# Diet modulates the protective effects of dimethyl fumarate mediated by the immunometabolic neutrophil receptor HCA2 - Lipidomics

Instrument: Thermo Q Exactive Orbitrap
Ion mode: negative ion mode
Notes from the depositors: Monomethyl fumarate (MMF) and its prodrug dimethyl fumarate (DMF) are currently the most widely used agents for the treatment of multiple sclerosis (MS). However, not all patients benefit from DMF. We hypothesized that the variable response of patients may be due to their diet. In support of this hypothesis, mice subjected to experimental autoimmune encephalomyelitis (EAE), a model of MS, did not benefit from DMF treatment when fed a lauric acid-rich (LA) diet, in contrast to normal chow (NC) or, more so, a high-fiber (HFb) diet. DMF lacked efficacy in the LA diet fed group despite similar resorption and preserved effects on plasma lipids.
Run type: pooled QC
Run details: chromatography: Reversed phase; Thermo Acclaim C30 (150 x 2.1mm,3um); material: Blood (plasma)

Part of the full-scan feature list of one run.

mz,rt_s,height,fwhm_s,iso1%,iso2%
794.8633,1480,4.4e4,300,-,-
1193.9918,1480,4.3e4,226,-,-
971.8334,1480,4.0e4,35,-,-
1223.0263,1480,2.7e4,262,-,-
1041.0407,1482,3.9e4,210,-,-
1105.8151,1482,3.4e4,127,-,-
701.1024,1483,7.2e4,389,-,-
1134.7961,1483,4.0e4,31,-,-
821.8425,1483,3.0e4,133,-,-
1408.7363,1483,3.0e4,80,-,-
1364.7904,1483,2.8e4,62,-,-
731.8838,1485,5.0e4,119,-,-
1215.8045,1485,2.7e4,102,-,-
739.8953,1486,5.8e4,384,-,-
758.8695,1486,5.6e4,268,-,-
1081.8026,1486,3.9e4,241,-,-
1004.3338,1486,2.7e4,30,-,-
833.8642,1487,6.4e4,79,-,-
976.8490,1489,4.4e4,35,-,-
1139.8078,1490,2.9e4,68,-,-
959.8460,1491,3.6e4,256,-,-
962.8329,1496,4.9e4,28,-,-
850.9037,1496,4.5e4,292,-,-
787.8484,1496,3.5e4,54,-,-
1326.7329,1496,3.3e4,140,-,-
1039.8204,1496,3.3e4,13,-,-
1212.9938,1496,2.9e4,192,-,-
1059.7983,1496,2.7e4,76,-,-
840.8734,1497,3.8e4,210,-,-
1417.2397,1497,2.9e4,198,-,-
1180.8064,1497,2.8e4,86,-,-
903.8449,1499,3.1e4,49,-,-
1277.0813,1500,4.3e4,44,-,-
535.9301,1500,4.0e4,322,-,-
1071.8224,1500,3.6e4,112,-,-
1173.8015,1500,3.3e4,63,-,-
1109.0283,1500,2.7e4,118,-,-
945.8270,1502,5.7e4,386,68,-
1221.0182,1502,5.4e4,65,-,-
1249.0497,1502,4.4e4,128,-,-
